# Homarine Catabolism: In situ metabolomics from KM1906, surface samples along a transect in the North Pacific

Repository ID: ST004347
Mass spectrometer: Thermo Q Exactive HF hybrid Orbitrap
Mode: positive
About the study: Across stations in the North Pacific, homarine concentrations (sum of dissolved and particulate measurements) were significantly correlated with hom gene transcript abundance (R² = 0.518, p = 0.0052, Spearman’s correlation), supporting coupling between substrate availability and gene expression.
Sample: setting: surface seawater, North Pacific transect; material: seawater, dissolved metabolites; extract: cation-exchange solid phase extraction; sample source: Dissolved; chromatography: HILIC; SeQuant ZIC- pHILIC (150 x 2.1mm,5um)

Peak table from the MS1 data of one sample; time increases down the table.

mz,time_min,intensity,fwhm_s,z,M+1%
234.134,2.93,1.7e4,11,-,-
191.013,2.93,1.7e4,16,-,-
121.059,2.93,1.5e4,8,-,-
134.071,2.95,3.0e4,30,-,-
233.186,2.95,2.5e4,25,-,-
96.056,2.95,2.5e4,57,-,-
297.042,2.95,2.0e4,11,-,-
148.097,2.95,1.9e4,18,-,-
200.128,2.95,1.7e4,5,-,-
230.085,2.95,1.6e4,14,-,-
191.045,2.95,1.5e4,12,-,-
105.045,2.96,4.5e4,53,-,-
176.071,2.96,2.9e4,25,-,-
147.076,2.96,2.5e4,19,-,-
140.071,2.96,2.4e4,46,-,-
190.061,2.96,2.4e4,53,-,-
153.057,2.96,2.3e4,15,-,-
262.144,2.96,2.2e4,56,-,-
243.207,2.96,2.1e4,44,-,-
340.348,2.96,1.6e4,29,-,-
138.091,2.96,1.5e4,15,-,-
131.075,2.98,8.4e4,19,-,-
400.888,2.98,6.4e4,142,-,-
160.133,2.98,2.1e4,11,-,-
259.022,2.98,1.8e4,10,-,-
107.086,2.98,1.7e4,9,-,-
263.042,2.98,1.5e4,24,-,-
389.090,2.99,1.6e4,6,-,-
60.058,3.01,1.5e4,19,-,-
428.276,3.03,1.6e4,6,-,-
133.064,3.04,1.5e4,18,-,-
478.865,3.07,2.4e4,137,-,-
141.983,3.07,2.1e4,30,-,-
238.061,3.07,1.9e4,61,-,-
155.082,3.09,1.7e4,9,-,-
160.006,3.09,1.6e4,7,-,-
131.082,3.09,1.5e4,10,-,-
140.082,3.10,1.9e4,31,-,-
216.095,3.12,3.8e4,48,-,-
162.055,3.12,3.6e4,25,-,-
158.097,3.12,1.9e4,10,-,-
304.248,3.12,1.6e4,19,-,-
318.300,3.12,1.5e4,10,-,-
101.060,3.13,1.7e4,20,-,-
264.077,3.13,1.6e4,35,-,-
287.952,3.13,1.6e4,7,-,-
242.045,3.15,2.3e4,25,-,-
227.306,3.15,1.8e4,36,-,-
141.066,3.15,1.5e4,36,-,-
115.087,3.16,1.6e4,16,-,-
113.079,3.18,4.6e4,24,-,-
156.044,3.20,2.6e4,22,-,-
100.040,3.20,2.5e4,20,-,-
179.045,3.20,1.9e4,19,-,-
709.515,3.20,1.9e4,40,-,-
126.092,3.20,1.8e4,26,-,-
141.114,3.21,7.9e4,37,-,-
193.134,3.21,2.8e4,6,-,-
291.106,3.21,2.4e4,39,-,-
165.139,3.21,2.0e4,25,-,-
72.045,3.21,2.0e4,38,-,-
230.065,3.21,1.7e4,23,-,-
229.061,3.23,1.7e4,29,-,-
142.004,3.23,1.6e4,34,-,-
382.877,3.23,1.6e4,32,-,-
143.082,3.23,1.5e4,12,-,-
521.359,3.24,1.9e4,39,-,-
167.107,3.26,2.0e4,31,-,-
164.034,3.27,5.8e4,86,-,-
126.055,3.27,3.1e4,5,-,-
164.136,3.27,3.0e4,19,-,-
428.276,3.27,1.8e4,11,-,-
160.023,3.27,1.6e4,15,-,-
399.891,3.27,1.6e4,16,-,-
186.066,3.29,7.6e4,38,-,-
343.154,3.29,1.9e4,8,-,-
187.087,3.29,1.8e4,40,-,-
205.061,3.29,1.6e4,30,-,-
137.107,3.30,2.0e4,66,-,-
104.107,3.30,1.7e4,49,-,-
234.918,3.30,1.5e4,24,-,-
113.071,3.32,4.2e4,25,-,-
153.066,3.32,2.8e4,35,-,-
234.134,3.32,1.6e4,23,-,-
124.076,3.34,4.1e4,39,-,-
208.108,3.34,3.2e4,30,-,-
153.077,3.34,1.7e4,35,-,-
104.037,3.35,1.9e4,15,-,-
148.051,3.37,2.7e4,35,-,-
122.060,3.37,2.5e4,36,-,-
198.113,3.37,1.8e4,19,-,-
226.053,3.38,1.9e4,13,-,-
339.088,3.38,1.7e4,16,-,-
113.060,3.38,1.6e4,9,-,-
136.051,3.38,1.5e4,30,-,-
184.133,3.38,1.5e4,9,-,-
133.064,3.40,1.7e4,7,-,-
128.082,3.42,2.5e4,29,-,-
180.102,3.42,1.8e4,17,-,-
256.059,3.42,1.8e4,42,-,-
